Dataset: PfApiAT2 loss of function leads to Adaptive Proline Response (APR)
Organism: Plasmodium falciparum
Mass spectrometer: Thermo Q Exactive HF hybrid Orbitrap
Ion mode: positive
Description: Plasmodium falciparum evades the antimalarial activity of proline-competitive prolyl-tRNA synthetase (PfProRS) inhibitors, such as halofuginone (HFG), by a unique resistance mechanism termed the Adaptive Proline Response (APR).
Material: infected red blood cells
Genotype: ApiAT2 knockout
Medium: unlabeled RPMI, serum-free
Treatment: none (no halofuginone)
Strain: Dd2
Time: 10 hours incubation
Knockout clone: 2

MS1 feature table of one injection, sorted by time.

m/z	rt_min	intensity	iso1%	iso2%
333.144	2.06	2.4e6	24	-
181.026	2.06	2.4e6	-	-
372.346	2.06	2.3e6	24	-
95.086	2.06	2.1e6	11	-
776.471	2.06	1.9e6	47	15
229.180	2.06	1.7e6	14	-
212.164	2.06	1.4e6	14	-
240.195	2.06	1.3e6	-	-
149.930	2.06	1.3e6	-	-
760.461	2.06	1.3e6	50	-
444.331	2.06	1.1e6	33	-
81.070	2.06	1.0e6	-	-
272.221	2.06	9.8e5	-	-
524.322	2.06	9.2e5	36	-
528.234	2.06	8.1e5	-	-
137.096	2.06	8.0e5	-	-
198.052	2.06	7.8e5	-	-
258.206	2.06	7.6e5	-	-
209.117	2.06	7.2e5	-	-
377.044	2.06	7.0e5	-	-
245.138	2.06	6.7e5	-	-
97.065	2.06	6.2e5	-	-
227.127	2.06	5.8e5	-	-
436.269	2.06	5.7e5	-	-
190.957	2.06	5.5e5	-	-
212.092	2.06	5.4e5	-	-
85.065	2.06	5.3e5	-	-
230.174	2.06	5.2e5	-	-
377.170	2.06	5.1e5	-	-
229.143	2.06	5.0e5	-	-
105.070	2.06	4.5e5	-	-
238.216	2.06	4.5e5	-	-
283.107	2.06	4.4e5	-	-
99.080	2.06	4.0e5	-	-
195.138	2.06	3.5e5	-	-
752.398	2.06	3.4e5	57	-
284.221	2.06	3.3e5	-	-
640.534	2.06	3.2e5	-	-
113.096	2.06	3.2e5	-	-
283.144	2.06	3.0e5	-	-
517.366	2.06	2.9e5	-	-
93.070	2.06	2.8e5	-	-
302.102	2.06	2.7e5	-	-
251.200	2.06	2.7e5	-	-
207.138	2.06	2.7e5	-	-
186.149	2.07	1.5e6	9	-
147.931	2.07	1.3e6	-	-
83.086	2.07	6.4e5	-	-
188.957	2.07	6.0e5	-	-
125.096	2.07	4.8e5	-	-
153.091	2.07	4.6e5	-	-
172.133	2.07	4.2e5	-	-
107.070	2.07	3.9e5	-	-
139.111	2.07	3.3e5	-	-
135.080	2.07	3.1e5	-	-
423.357	2.07	2.7e5	-	-
552.483	2.07	2.7e5	-	-
482.404	2.07	2.7e5	-	-
300.289	2.07	2.5e6	21	-
181.158	2.07	1.5e6	-	-
227.212	2.07	1.5e6	-	-
198.149	2.07	1.3e6	-	-
207.159	2.07	8.8e5	-	-
163.148	2.07	8.7e5	-	-
210.185	2.07	8.6e5	-	-
199.169	2.07	8.4e5	-	-
183.138	2.07	8.3e5	-	-
576.410	2.07	7.8e5	36	-
123.117	2.07	7.1e5	-	-
208.169	2.07	6.7e5	-	-
385.346	2.07	6.4e5	40	-
180.174	2.07	6.4e5	-	-
199.188	2.07	6.4e5	-	-
149.132	2.07	5.9e5	-	-
270.242	2.07	4.9e5	-	-
568.348	2.07	4.9e5	45	-
245.174	2.07	4.5e5	-	-
314.276	2.07	4.1e5	-	-
137.132	2.07	3.8e5	-	-
467.372	2.07	3.8e5	-	-
598.491	2.07	3.8e5	-	-
127.075	2.07	3.7e5	-	-
493.388	2.07	3.6e5	-	-
170.154	2.07	3.6e5	-	-
387.303	2.07	3.5e5	-	-
573.487	2.07	3.1e5	-	-
294.242	2.07	2.8e5	-	-
73.065	2.07	2.7e5	-	-
625.518	2.08	1.4e6	47	-
369.351	2.08	1.1e6	30	-
575.503	2.08	1.1e6	36	-
623.502	2.08	6.6e5	54	-
401.341	2.08	5.8e5	-	-
651.533	2.08	5.4e5	61	-
314.305	2.08	4.0e5	-	-
213.196	2.08	3.6e5	-	-
184.073	2.08	3.4e5	-	-
700.570	2.08	3.1e5	-	-
797.529	2.08	2.8e5	58	-
104.107	2.08	2.7e5	-	-
